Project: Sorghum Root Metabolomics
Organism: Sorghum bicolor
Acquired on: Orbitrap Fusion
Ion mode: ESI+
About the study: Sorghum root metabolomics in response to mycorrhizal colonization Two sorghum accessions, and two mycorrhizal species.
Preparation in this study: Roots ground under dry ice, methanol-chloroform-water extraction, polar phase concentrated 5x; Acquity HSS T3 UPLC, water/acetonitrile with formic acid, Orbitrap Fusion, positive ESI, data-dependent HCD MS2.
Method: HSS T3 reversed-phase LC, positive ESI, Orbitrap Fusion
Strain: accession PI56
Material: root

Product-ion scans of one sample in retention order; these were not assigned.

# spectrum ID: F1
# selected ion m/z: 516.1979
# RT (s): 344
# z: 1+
Product m/z,RA
118.0648,9
132.0804,3
143.0723,3
144.0805,4
146.0598,23
159.0914,4
170.0592,2
188.0705,100
205.0972,8
247.0396,3
//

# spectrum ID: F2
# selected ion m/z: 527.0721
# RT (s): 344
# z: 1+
Product m/z,RA
92.0118,3
123.0437,5
146.0592,4
185.9614,4
187.9766,6
188.0703,51
199.9761,5
205.0982,6
209.9605,6
215.9715,6
251.1244,3
271.9973,9
275.9582,5
275.9926,100
276.0214,3
277.0010,7
289.0022,6
290.0081,5
311.9915,7
349.0240,10
378.0250,20
//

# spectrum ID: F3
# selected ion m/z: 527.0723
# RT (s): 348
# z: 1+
Product m/z,RA
123.0433,7
169.9658,5
185.9605,4
187.9756,8
199.9769,2
209.9598,3
215.9708,8
233.9809,4
234.9901,4
251.9927,4
275.9578,4
275.9925,100
276.0278,2
277.0005,8
287.9932,4
289.0005,3
290.0083,10
302.0072,4
311.9892,5
349.0253,7
378.0250,17
//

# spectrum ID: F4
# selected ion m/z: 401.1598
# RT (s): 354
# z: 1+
Product m/z,RA
96.9121,5
97.8636,6
160.0062,21
198.0217,100
248.0043,7
372.2502,6
//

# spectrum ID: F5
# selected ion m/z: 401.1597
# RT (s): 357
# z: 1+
Product m/z,RA
101.0899,5
102.1042,6
160.0060,26
198.0218,100
368.6664,6
//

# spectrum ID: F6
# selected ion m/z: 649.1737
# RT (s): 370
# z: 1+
Product m/z,RA
145.0267,4
262.9345,5
443.0570,5
481.1344,100
481.2061,6
603.1675,12
//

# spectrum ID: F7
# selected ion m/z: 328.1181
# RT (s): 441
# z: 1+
Product m/z,RA
83.9708,2
240.0731,4
255.0646,6
267.0652,23
268.0685,100
283.0599,25
311.0553,18
//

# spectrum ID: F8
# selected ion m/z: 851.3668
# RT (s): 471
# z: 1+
Product m/z,RA
126.1186,4
173.1325,7
191.1436,8
203.0316,7
203.0524,100
363.2232,5
393.1877,30
437.1791,45
531.5941,4
546.2216,4
//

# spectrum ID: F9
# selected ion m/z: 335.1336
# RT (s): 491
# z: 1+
Product m/z,RA
86.0959,42
120.0803,100
122.1578,7
166.0856,5
//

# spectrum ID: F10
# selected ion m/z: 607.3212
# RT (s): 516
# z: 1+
Product m/z,RA
127.0276,4
160.0753,13
202.0860,100
219.1130,10
283.0961,32
//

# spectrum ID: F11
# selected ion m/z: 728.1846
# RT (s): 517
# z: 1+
Product m/z,RA
153.0163,5
180.0288,5
298.9994,9
316.0040,15
331.0270,100
333.0419,27
345.0435,12
357.0427,33
375.0539,16
420.0751,44
450.7476,5
721.7136,6
//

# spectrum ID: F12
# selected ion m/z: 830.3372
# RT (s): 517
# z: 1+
Product m/z,RA
168.9584,10
191.1429,15
209.1530,12
210.0343,18
215.9711,23
228.0443,20
247.9976,45
250.0650,37
252.0437,13
262.0647,13
264.0810,19
267.0675,15
268.0756,89
280.0758,35
282.0917,18
286.0868,18
292.0758,32
296.0703,15
298.0863,45
306.0545,17
310.0863,29
322.0864,100
334.0866,17
335.0948,23
336.1034,11
339.0529,12
340.0969,53
346.0860,49
348.1018,12
353.1050,26
364.0968,22
376.0966,35
394.1069,38
395.1107,10
412.1172,24
424.1189,16
//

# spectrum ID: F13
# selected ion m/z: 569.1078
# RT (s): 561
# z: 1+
Product m/z,RA
118.8435,4
121.0277,17
255.0652,9
294.0522,29
309.0770,8
321.0391,22
339.0502,14
344.0682,13
345.0753,12
405.0973,15
407.0414,4
407.1503,7
437.0995,8
449.0953,5
465.0968,100
479.1135,6
493.0910,16
497.1235,4
//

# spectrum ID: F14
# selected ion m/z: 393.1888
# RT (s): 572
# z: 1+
Product m/z,RA
332.1820,3
393.1882,100
//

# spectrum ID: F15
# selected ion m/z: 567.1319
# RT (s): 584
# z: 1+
Product m/z,RA
85.0282,3
109.0283,4
127.0386,6
153.0182,100
159.0287,4
195.0291,7
219.0289,3
261.0389,3
301.0718,29
319.0846,2
320.0693,26
322.0485,3
414.0756,2
429.0978,3
489.1022,3
493.1301,3
518.1050,3
521.1256,5
534.0972,5
549.1217,13
//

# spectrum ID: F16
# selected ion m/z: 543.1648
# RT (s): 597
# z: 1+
Product m/z,RA
121.0285,2
186.1488,12
257.0808,21
269.0808,100
295.0966,31
321.0748,4
345.1122,3
389.1020,14
407.1127,30
415.1191,6
//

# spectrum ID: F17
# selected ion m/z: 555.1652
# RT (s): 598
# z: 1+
Product m/z,RA
121.0279,8
252.0779,3
267.0648,5
268.0728,21
269.0809,21
279.0674,2
282.0894,2
285.0760,4
295.0651,2
295.0966,90
299.0914,100
373.0716,8
387.0866,18
388.0945,32
389.1031,4
391.0820,2
403.1186,6
415.1179,20
419.1118,10
420.1244,2
435.0988,2
506.0898,11
507.0998,6
523.1392,22
537.1096,7
555.1659,85
//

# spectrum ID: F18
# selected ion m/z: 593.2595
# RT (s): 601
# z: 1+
Product m/z,RA
161.0585,6
163.0393,9
167.0332,14
205.0499,8
245.0431,5
269.0806,100
//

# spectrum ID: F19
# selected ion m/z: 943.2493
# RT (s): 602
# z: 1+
Product m/z,RA
121.0279,5
127.0390,2
153.0181,100
165.0182,4
177.0182,7
179.0337,8
191.0341,17
195.0288,13
219.0289,22
249.0392,7
261.0399,11
273.0771,2
279.0501,5
297.0624,6
315.0885,2
341.1032,24
367.0816,6
370.3818,2
449.1222,4
451.1010,3
493.1167,7
517.1147,9
578.7430,2
601.1374,30
625.1337,5
667.1499,3
//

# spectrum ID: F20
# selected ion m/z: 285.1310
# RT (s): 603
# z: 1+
Product m/z,RA
119.0858,3
121.0277,3
123.0802,3
131.0855,3
145.1009,6
155.0854,3
159.0806,3
173.0964,4
197.1328,4
199.0934,3
201.1264,5
215.1432,3
221.0591,3
225.0902,5
227.1063,13
229.1911,3
242.0572,34
243.1373,9
253.0861,3
267.0645,15
270.0522,100
285.1309,97
//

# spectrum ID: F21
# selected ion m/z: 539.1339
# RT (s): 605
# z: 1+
Product m/z,RA
121.0283,3
270.0842,2
385.0703,16
386.0785,17
401.0525,2
401.1025,9
419.1129,2
489.0966,4
506.1000,11
521.1232,100
//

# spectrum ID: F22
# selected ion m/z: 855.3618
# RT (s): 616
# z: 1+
Product m/z,RA
85.0128,2
183.8219,2
233.1520,3
249.1452,10
293.1354,36
311.1449,6
335.1442,4
353.1572,18
395.1993,3
397.1011,3
397.1468,100
397.2062,5
437.2139,11
481.2026,11
555.8392,2
//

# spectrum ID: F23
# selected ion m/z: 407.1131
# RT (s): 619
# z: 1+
Product m/z,RA
147.0437,29
201.0920,2
261.1263,18
281.0809,100
297.1341,3
407.1143,3
//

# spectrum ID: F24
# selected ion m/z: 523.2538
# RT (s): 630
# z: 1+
Product m/z,RA
255.0651,20
257.1895,3
269.0808,66
383.0920,35
388.0946,4
398.1157,100
//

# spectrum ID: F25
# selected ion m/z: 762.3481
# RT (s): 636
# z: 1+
Product m/z,RA
85.9844,5
147.1168,6
185.9788,5
187.8421,5
209.1532,11
231.0452,9
233.0589,7
270.1030,34
271.1104,13
275.2003,23
281.1420,7
282.1523,47
293.2131,6
350.2151,16
368.2250,7
384.1718,100
385.1802,15
453.2414,86
460.7612,6
525.2646,14
622.4636,6
746.7349,6
//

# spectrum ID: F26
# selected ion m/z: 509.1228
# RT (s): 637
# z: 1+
Product m/z,RA
127.0386,4
147.0431,3
153.0173,2
241.0482,3
255.0652,2
329.0657,6
331.0814,9
371.0896,6
373.0704,100
383.0937,2
459.1110,3
509.1231,78
//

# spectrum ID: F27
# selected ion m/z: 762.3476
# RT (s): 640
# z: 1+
Product m/z,RA
85.0276,4
105.0191,3
117.8925,3
129.0670,3
139.1120,4
147.8083,5
162.0211,3
203.1268,3
216.0561,6
224.1089,4
231.0438,5
242.1204,29
250.1257,4
275.2003,10
324.1989,7
333.1895,4
344.1400,53
345.1493,8
350.2151,25
407.2377,5
453.2415,100
495.3423,4
525.2604,10
//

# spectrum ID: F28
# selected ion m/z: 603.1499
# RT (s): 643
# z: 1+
Product m/z,RA
81.8788,2
109.1007,3
121.0281,45
135.1166,3
153.0179,3
175.1486,2
193.1587,3
213.0896,4
252.0793,3
262.1407,3
267.0651,6
269.0804,5
285.0756,41
295.0593,6
295.0965,93
301.0710,6
303.0877,5
363.0863,5
391.0829,12
405.0969,100
406.1034,4
415.1173,11
541.1488,95
593.1447,2
//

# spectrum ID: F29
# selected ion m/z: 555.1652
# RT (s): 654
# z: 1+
Product m/z,RA
121.0282,6
255.0652,33
269.0808,71
281.0809,13
283.0600,8
295.0966,100
299.0550,15
383.0914,19
398.1147,37
415.1176,10
419.0737,2
537.1525,3
//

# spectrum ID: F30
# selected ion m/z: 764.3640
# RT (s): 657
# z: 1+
Product m/z,RA
216.0550,3
224.1106,2
231.0429,6
233.0587,2
242.1206,25
249.2223,3
252.1042,2
277.2161,12
295.2267,7
299.1405,3
309.1887,2
325.2206,3
326.2149,6
334.2189,3
335.2037,8
343.1333,2
344.1400,49
344.1875,2
345.1468,7
352.2305,23
353.2157,2
409.2511,5
455.2574,100
527.2759,6
//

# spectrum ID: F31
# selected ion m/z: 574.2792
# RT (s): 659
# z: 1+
Product m/z,RA
109.1008,17
224.1093,10
231.0438,12
242.1205,69
249.1843,21
267.1955,7
298.1829,6
324.1994,38
344.1401,98
345.1468,8
381.2192,10
427.2260,100
//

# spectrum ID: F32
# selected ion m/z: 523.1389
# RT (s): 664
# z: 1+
Product m/z,RA
123.1012,5
128.8702,5
207.0071,5
237.0495,6
255.0655,19
269.0804,66
285.0763,7
371.0899,8
383.0903,26
384.0992,35
398.1154,18
403.0819,40
431.0770,7
479.1130,10
523.1387,100
//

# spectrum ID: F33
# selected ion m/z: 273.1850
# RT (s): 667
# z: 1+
Product m/z,RA
153.0180,3
176.1433,100
202.1600,3
204.1744,10
//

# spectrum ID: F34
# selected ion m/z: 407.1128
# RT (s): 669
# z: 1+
Product m/z,RA
102.0650,6
121.0278,19
129.8593,5
193.1205,6
209.1540,6
269.0808,21
287.0917,100
295.0595,11
//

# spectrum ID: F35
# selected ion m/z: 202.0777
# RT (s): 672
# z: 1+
Product m/z,RA
125.0149,2
143.0252,100
//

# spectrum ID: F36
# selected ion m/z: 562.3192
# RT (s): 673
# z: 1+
Product m/z,RA
88.8819,1
121.0275,1
204.0847,1
213.2136,1
237.0812,1
245.8786,1
374.2613,1
482.3062,1
498.3000,1
500.3195,4
508.2869,4
526.2979,15
544.3085,13
562.3196,100
//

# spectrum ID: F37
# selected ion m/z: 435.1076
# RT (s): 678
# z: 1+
Product m/z,RA
121.0288,9
241.0506,11
270.0529,13
273.0775,5
282.0534,15
435.1100,100
//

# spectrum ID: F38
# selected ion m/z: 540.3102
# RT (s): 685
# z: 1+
Product m/z,RA
118.0858,13
121.0282,7
143.0271,42
168.0586,20
183.0823,5
184.0902,4
201.0925,32
202.1004,8
234.1624,6
247.1709,6
248.1484,4
249.2222,6
255.0647,7
277.2164,12
295.2254,5
426.3513,5
463.2867,29
478.3103,83
496.3206,100
//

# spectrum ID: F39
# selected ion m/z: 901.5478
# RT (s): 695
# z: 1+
Product m/z,RA
97.0645,7
101.0342,3
109.0637,4
133.8294,3
189.9229,3
193.1655,3
201.1634,4
253.1942,4
271.2045,10
297.2209,14
315.2320,7
333.2421,100
609.6995,3
887.1245,4
//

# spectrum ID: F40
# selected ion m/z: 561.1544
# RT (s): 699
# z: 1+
Product m/z,RA
114.9785,4
247.1863,4
269.0806,11
293.0810,100
293.2117,4
543.3047,6
561.1541,16
//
